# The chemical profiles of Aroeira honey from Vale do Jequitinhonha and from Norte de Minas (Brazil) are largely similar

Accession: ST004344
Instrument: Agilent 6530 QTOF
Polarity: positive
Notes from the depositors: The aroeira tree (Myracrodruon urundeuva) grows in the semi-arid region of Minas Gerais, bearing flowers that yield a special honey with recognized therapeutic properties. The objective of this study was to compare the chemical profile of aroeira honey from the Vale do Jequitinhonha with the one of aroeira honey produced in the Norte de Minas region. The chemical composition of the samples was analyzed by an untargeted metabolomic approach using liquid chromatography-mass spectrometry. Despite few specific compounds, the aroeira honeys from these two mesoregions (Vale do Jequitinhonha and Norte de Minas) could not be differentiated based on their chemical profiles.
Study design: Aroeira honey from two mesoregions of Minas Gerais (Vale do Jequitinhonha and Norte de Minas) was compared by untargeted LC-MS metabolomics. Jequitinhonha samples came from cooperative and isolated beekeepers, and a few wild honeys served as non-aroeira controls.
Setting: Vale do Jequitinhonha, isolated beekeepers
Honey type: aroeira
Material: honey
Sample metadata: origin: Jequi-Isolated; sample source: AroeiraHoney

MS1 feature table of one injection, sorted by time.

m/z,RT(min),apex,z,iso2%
108.080,11.53,3.1e3,-,-
136.075,11.53,1.6e3,-,-
392.187,11.53,1.3e3,-,-
355.172,11.53,1.0e3,-,-
331.108,11.54,3.4e3,-,-
126.967,11.54,1.3e3,-,-
147.042,11.54,1.2e3,-,-
381.191,11.54,1.1e3,-,-
134.097,11.54,1.0e3,-,-
411.171,11.54,9.0e2,-,-
314.139,11.55,3.6e3,-,-
282.111,11.55,2.2e3,-,-
365.106,11.55,1.9e3,-,-
339.132,11.55,1.4e3,-,-
410.174,11.55,1.4e3,-,-
221.113,11.55,1.3e3,-,-
351.142,11.55,1.2e3,-,-
122.130,11.55,1.1e3,-,-
270.122,11.55,1.0e3,-,-
281.044,11.55,9.3e2,-,-
267.119,11.56,3.3e3,-,-
135.080,11.56,3.1e3,-,-
389.112,11.56,2.0e3,-,-
231.053,11.56,1.6e3,-,-
268.132,11.56,1.6e3,-,-
253.140,11.56,1.3e3,-,-
745.418,11.56,1.2e3,-,-
332.107,11.56,9.7e2,-,-
316.956,11.56,9.3e2,-,-
212.091,11.56,3.1e3,-,-
329.171,11.56,2.7e3,-,-
407.123,11.56,2.5e3,-,-
171.149,11.56,2.3e3,-,-
235.092,11.56,1.9e3,-,-
252.109,11.56,1.8e3,-,-
465.141,11.56,1.6e3,-,-
251.125,11.56,1.4e3,-,-
269.132,11.56,1.2e3,-,-
609.259,11.57,2.8e3,-,-
153.023,11.57,2.4e3,-,-
393.297,11.57,2.0e3,-,-
213.078,11.57,2.0e3,-,-
419.163,11.57,1.7e3,-,-
505.209,11.57,1.6e3,1,-
149.083,11.57,1.6e3,-,-
475.101,11.57,1.5e3,-,-
611.261,11.57,1.4e3,-,-
307.000,11.57,1.4e3,-,-
513.140,11.57,1.3e3,-,-
165.055,11.57,1.2e3,-,-
641.216,11.57,1.2e3,-,-
311.009,11.57,1.2e3,-,-
389.183,11.57,1.0e3,-,-
133.065,11.57,9.6e2,-,-
223.061,11.57,9.6e2,-,-
194.071,11.57,9.4e2,-,-
469.083,11.57,9.4e2,-,-
142.947,11.57,8.8e2,-,-
325.034,11.58,2.7e3,-,-
153.090,11.58,2.7e3,-,-
171.101,11.58,2.4e3,-,-
453.114,11.58,2.1e3,-,-
280.134,11.58,2.1e3,-,-
157.122,11.58,1.7e3,-,-
481.111,11.58,1.4e3,-,-
387.190,11.58,1.4e3,-,-
477.160,11.58,1.1e3,-,-
489.235,11.58,1.1e3,-,-
195.100,11.58,1.1e3,-,-
195.069,11.58,1.1e3,-,-
439.161,11.58,9.3e2,-,-
279.008,11.58,9.2e2,-,-
239.086,11.58,9.1e2,-,-
325.038,11.59,2.2e3,-,-
414.269,11.59,1.9e3,-,-
303.147,11.59,1.8e3,-,-
309.088,11.59,1.6e3,-,-
253.108,11.59,1.4e3,-,-
271.116,11.59,1.3e3,-,-
425.214,11.59,1.1e3,-,-
143.060,11.59,1.1e3,-,-
317.117,11.59,1.1e3,-,-
241.122,11.60,2.6e3,-,-
321.127,11.60,1.9e3,-,-
641.336,11.60,1.9e3,-,-
478.171,11.60,1.5e3,-,-
277.099,11.60,1.3e3,-,-
195.119,11.60,1.2e3,-,-
325.113,11.60,1.2e3,-,-
110.069,11.60,1.0e3,-,-
347.014,11.60,9.7e2,-,-
167.105,11.60,9.4e2,-,-
149.060,11.61,2.4e3,-,-
281.099,11.61,1.3e3,-,-
311.146,11.61,1.0e3,-,-
332.164,11.61,9.9e2,-,-
234.083,11.61,9.0e2,-,-
257.129,11.61,3.5e3,-,-
297.110,11.61,2.3e3,-,-
361.147,11.61,1.2e3,-,-
243.943,11.61,1.1e3,-,-
152.016,11.61,1.1e3,-,-
229.141,11.62,2.6e3,-,-
120.081,11.62,2.1e3,-,-
273.165,11.62,1.3e3,-,-
373.182,11.62,1.1e3,-,-
190.087,11.62,9.1e2,-,-
123.118,11.62,8.8e2,-,-
136.112,11.63,1.6e3,-,-
269.099,11.63,1.4e3,-,-
289.090,11.63,1.1e3,-,-
267.117,11.64,2.5e3,-,-
129.102,11.64,1.7e3,-,-
322.105,11.64,1.4e3,-,-
291.195,11.64,1.1e3,-,-
287.145,11.64,1.1e3,-,-
353.300,11.64,9.2e2,-,-
315.113,11.65,1.4e3,-,-
352.101,11.65,1.3e3,-,-
383.180,11.65,1.1e3,-,-
337.119,11.66,3.0e3,-,-
191.104,11.66,2.4e3,-,-
261.102,11.66,2.4e3,-,-
273.169,11.66,1.7e3,-,-
181.055,11.66,1.5e3,-,-
111.044,11.66,1.5e3,-,-
237.102,11.66,1.5e3,-,-
279.159,11.66,1.2e3,-,-
136.075,11.66,1.2e3,-,-
130.028,11.66,1.0e3,-,-
149.113,11.66,9.3e2,-,-
163.116,11.66,9.3e2,-,-
537.252,11.66,3.3e3,-,-
195.093,11.66,2.2e3,-,-
217.080,11.66,1.6e3,-,-
384.193,11.66,1.3e3,-,-
305.157,11.66,1.2e3,-,-
149.093,11.66,1.0e3,-,-
227.126,11.67,3.6e3,-,-
532.295,11.67,1.1e3,-,-
207.029,11.67,1.1e3,-,-
243.120,11.68,2.6e3,-,-
133.102,11.68,2.1e3,-,-
257.133,11.68,1.3e3,-,-
167.035,11.68,1.0e3,-,-
318.124,11.69,2.9e3,-,-
313.151,11.69,1.3e3,-,-
281.042,11.69,1.2e3,-,-
277.135,11.70,1.8e3,-,-
348.120,11.70,1.8e3,-,-
201.122,11.70,1.5e3,-,-
240.138,11.70,1.5e3,-,-
286.144,11.70,1.5e3,-,-
414.199,11.70,1.3e3,-,-
406.217,11.71,2.7e3,2,-
450.211,11.71,2.6e3,-,-
111.091,11.71,1.3e3,-,-
352.096,11.71,1.2e3,-,-
349.185,11.71,1.0e3,-,-
241.143,11.71,1.0e3,-,-
263.123,11.72,9.3e2,-,-
410.149,11.72,2.0e3,-,-
441.801,11.72,1.5e3,-,-
363.105,11.72,1.2e3,-,-
239.129,11.72,1.1e3,-,-
289.125,11.72,1.0e3,-,-
281.135,11.72,9.8e2,-,-
368.066,11.72,9.6e2,-,-
128.143,11.73,9.9e2,-,-
216.976,11.73,9.0e2,-,-
119.085,11.74,1.5e3,-,-
265.023,11.74,1.4e3,-,-
158.059,11.74,1.3e3,-,-
353.096,11.74,8.9e2,-,-
331.172,11.75,1.7e3,-,-
147.080,11.75,1.4e3,-,-
153.137,11.75,1.2e3,-,-
263.119,11.75,8.9e2,-,-
307.113,11.76,1.5e3,-,-
451.217,11.76,9.6e2,-,-
137.100,11.76,9.3e2,-,-
446.802,11.76,8.9e2,-,-
245.077,11.77,1.4e3,-,-
335.140,11.77,1.1e3,-,-
348.123,11.77,1.7e3,-,-
142.123,11.77,1.4e3,-,-
221.031,11.77,1.4e3,-,-
193.071,11.77,1.3e3,-,-
477.821,11.77,1.3e3,-,-
261.043,11.77,1.3e3,-,-
221.113,11.77,1.1e3,-,-
236.059,11.77,1.0e3,-,-
355.084,11.77,9.9e2,-,-
359.112,11.77,9.5e2,-,-
255.120,11.77,9.0e2,-,-
107.049,11.78,3.3e3,-,-
133.099,11.78,1.6e3,-,-
105.044,11.78,1.3e3,-,-
261.132,11.78,1.1e3,-,-
287.148,11.78,1.0e3,-,-
